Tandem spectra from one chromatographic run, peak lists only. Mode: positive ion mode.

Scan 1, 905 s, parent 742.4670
data <- data.frame(m_z = c(184.073, 383.247, 384.253, 707.405, 739.387, 740.385, 742.469),
  h = c(12, 6, 5, 4, 7, 4, 100))

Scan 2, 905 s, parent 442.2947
data <- data.frame(m_z = c(95.086, 137.132, 169.050, 250.107, 253.107, 293.139, 410.269, 422.179, 442.296),
  h = c(6, 6, 6, 9, 11, 8, 6, 5, 100))

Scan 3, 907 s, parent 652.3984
data <- data.frame(m_z = c(460.213, 461.217, 581.245, 637.307, 652.400),
  h = c(3, 2, 1, 2, 100))

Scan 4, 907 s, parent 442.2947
data <- data.frame(m_z = c(95.085, 137.132, 169.049, 220.096, 236.090, 250.108, 253.107, 293.139, 384.254, 410.268, 411.274, 442.296),
  h = c(5, 3, 3, 3, 3, 11, 5, 6, 3, 8, 5, 100))

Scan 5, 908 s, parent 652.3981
data <- data.frame(m_z = c(460.212, 461.216, 637.306, 652.400),
  h = c(4, 1, 1, 100))

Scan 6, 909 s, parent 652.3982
data <- data.frame(m_z = c(460.212, 461.216, 652.401),
  h = c(4, 1, 100))

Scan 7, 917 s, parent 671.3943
data <- data.frame(m_z = c(95.085, 137.132, 140.038, 163.149, 177.164, 191.179, 203.179, 329.212, 348.220, 437.230, 475.249, 476.207, 477.263, 479.208, 627.407, 628.409, 653.384, 668.372, 669.378, 671.396),
  h = c(8, 13, 7, 7, 11, 6, 7, 5, 6, 6, 10, 7, 5, 13, 19, 9, 6, 15, 15, 100))

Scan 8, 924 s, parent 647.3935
data <- data.frame(m_z = c(137.132, 177.164, 460.214, 629.384, 645.381, 647.395),
  h = c(33, 23, 21, 46, 67, 100))

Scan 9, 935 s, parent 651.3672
data <- data.frame(m_z = c(137.133, 177.163, 434.234, 460.212, 461.197, 475.212, 498.264, 502.260, 515.243, 516.246, 527.243, 528.250, 624.408, 634.389, 648.397, 651.369),
  h = c(1, 1, 1, 1, 1, 1, 1, 1, 4, 2, 2, 1, 1, 1, 1, 100))

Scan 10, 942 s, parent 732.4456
data <- data.frame(m_z = c(137.132, 163.147, 177.164, 184.063, 186.076, 327.195, 341.305, 342.206, 374.232, 510.248, 511.251, 512.255, 540.258, 541.261, 576.296, 577.299, 700.420, 701.424, 702.428, 729.454, 730.444, 732.446),
  h = c(3, 3, 3, 7, 4, 5, 3, 6, 5, 60, 19, 3, 12, 3, 13, 4, 44, 19, 5, 5, 3, 100))

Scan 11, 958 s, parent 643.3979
data <- data.frame(m_z = c(95.085, 123.116, 137.133, 177.054, 177.164, 191.180, 203.180, 453.191, 453.226, 491.243, 492.245, 493.258, 629.384, 641.384, 643.399),
  h = c(7, 5, 7, 5, 15, 6, 6, 14, 6, 20, 8, 15, 12, 16, 100))

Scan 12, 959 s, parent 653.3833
data <- data.frame(m_z = c(460.212, 461.198, 502.258, 515.243, 527.243, 634.390, 651.368, 653.383),
  h = c(3, 2, 2, 3, 2, 2, 78, 100))

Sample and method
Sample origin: Ircinia (sponge)
Method: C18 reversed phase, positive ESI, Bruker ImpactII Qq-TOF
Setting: Solomon Islands
Extract: dichloromethane-methanol (1:1)
Material: frozen sponge tissue
Study: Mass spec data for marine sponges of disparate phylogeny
